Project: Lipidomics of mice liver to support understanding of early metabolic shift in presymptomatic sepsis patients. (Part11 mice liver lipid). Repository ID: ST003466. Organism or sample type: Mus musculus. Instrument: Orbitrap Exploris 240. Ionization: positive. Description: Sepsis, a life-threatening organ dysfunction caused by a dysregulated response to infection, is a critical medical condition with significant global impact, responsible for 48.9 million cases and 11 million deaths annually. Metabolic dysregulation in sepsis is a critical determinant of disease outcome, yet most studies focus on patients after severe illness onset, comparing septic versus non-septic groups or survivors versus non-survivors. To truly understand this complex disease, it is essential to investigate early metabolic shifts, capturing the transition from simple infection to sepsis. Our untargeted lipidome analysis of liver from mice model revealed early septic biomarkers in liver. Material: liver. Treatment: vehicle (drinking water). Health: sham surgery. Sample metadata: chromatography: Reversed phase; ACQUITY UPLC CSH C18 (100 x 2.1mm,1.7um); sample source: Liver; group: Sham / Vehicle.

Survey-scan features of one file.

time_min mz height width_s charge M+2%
13.48 1090.610 2.0e5 5 - -
13.49 1026.283 1.4e6 3 1 84
13.49 989.186 1.1e6 3 1 93
13.49 967.212 5.1e5 4 1 97
13.49 1125.033 3.5e5 5 - -
13.49 1055.384 3.4e5 6 - -
13.49 1101.816 3.1e5 5 - -
13.49 1177.293 2.8e5 9 - -
13.49 964.780 2.8e5 10 - -
13.49 1101.615 2.7e5 5 - -
13.49 1011.251 2.7e5 3 - -
13.49 940.534 2.5e5 4 - -
13.49 606.582 2.4e5 3 - -
13.49 978.760 2.4e5 13 - -
13.49 750.850 2.1e5 5 - -
13.49 537.536 2.0e5 10 - -
13.49 940.699 1.9e5 5 - -
13.49 783.731 1.7e5 4 - -
13.50 850.669 4.9e5 7 1 -
13.50 1164.285 4.6e5 3 1 -
13.50 1162.283 3.6e5 4 - -
13.50 1113.624 2.7e5 5 - -
13.50 808.749 2.4e5 5 - -
13.50 817.040 2.2e5 5 - -
13.50 1119.223 2.0e5 5 1 -
13.50 706.496 1.8e5 8 - -
13.50 959.881 1.8e5 4 - -
13.50 1118.223 1.7e5 5 - -
13.51 824.653 1.5e6 7 1 -
13.51 569.433 1.1e6 5 1 13
13.51 576.535 6.9e5 5 1 -
13.51 590.551 4.6e5 5 1 -
13.51 950.205 4.0e5 5 - -
13.51 702.412 1.9e5 10 - -
13.51 800.743 1.7e5 6 - -
13.51 999.292 1.7e5 9 - -
13.51 798.638 1.7e5 3 - -
13.52 629.512 8.8e5 4 1 -
13.52 624.556 7.3e5 5 1 -
13.52 817.191 5.1e5 3 1 58
13.52 862.287 4.2e5 3 1 63
13.52 945.200 3.6e5 3 - -
13.52 969.733 2.8e5 7 1 -
13.52 1000.289 2.6e5 10 1 -
13.52 807.612 2.6e5 3 - -
13.52 1148.251 2.5e5 5 - -
13.52 929.222 2.3e5 3 - -
13.52 220.935 2.2e5 11 - -
13.53 952.301 1.2e6 4 1 73
13.53 714.603 1.1e6 4 1 -
13.53 728.619 6.8e5 4 1 -
13.53 980.333 5.3e5 4 1 87
13.53 645.486 4.1e5 4 - -
13.53 475.415 2.7e5 7 - -
13.53 842.201 2.4e5 3 - -
13.53 930.222 2.3e5 3 - -
13.53 742.634 2.1e5 3 - -
13.54 614.551 1.0e6 4 1 -
13.54 563.444 9.8e5 4 1 -
13.54 523.451 8.8e5 4 1 -
13.54 600.535 4.2e5 5 - -
13.54 338.342 3.7e5 19 - -
13.54 579.417 3.3e5 3 - -
13.54 979.395 3.0e5 3 - -
13.54 267.211 2.1e5 3 - -
13.54 242.121 2.1e5 11 - -
13.54 278.893 2.0e5 9 - -
13.56 712.586 5.8e5 3 1 -
13.56 586.520 5.7e5 4 1 -
13.56 541.462 5.3e5 4 1 -
13.56 1058.255 4.9e5 5 1 74
13.56 717.542 4.4e5 3 1 -
13.56 730.575 3.4e5 5 - -
13.56 614.484 2.5e5 8 - -
13.56 733.517 2.5e5 3 - -
13.56 228.105 2.4e5 12 - -
13.56 794.644 2.0e5 5 - -
13.57 995.349 1.8e6 3 1 45
13.57 994.347 1.8e6 3 - -
13.57 1014.264 1.4e6 5 - -
13.57 989.245 9.1e5 3 - -
13.57 1008.353 9.1e5 3 1 -
13.57 1007.345 6.9e5 3 - -
13.57 655.528 4.7e5 3 - -
13.57 1176.290 3.0e5 7 - -
13.58 709.515 1.3e6 23 - -
13.58 1038.320 9.7e5 3 1 -
13.58 701.409 3.9e5 19 - -
13.59 780.590 1.4e6 5 - -
13.59 826.669 1.1e6 4 - -
13.59 832.657 8.8e5 3 - -
13.59 426.319 6.3e5 5 - -
13.60 903.654 1.6e6 4 1 -
13.60 836.168 1.5e6 3 - -
13.60 359.028 1.1e6 5 - -
13.60 299.062 7.3e5 5 - -
13.60 836.622 6.3e5 5 - -
13.60 806.606 5.9e5 8 - -
13.60 893.624 5.1e5 5 - -
13.61 1148.158 1.9e6 3 - -
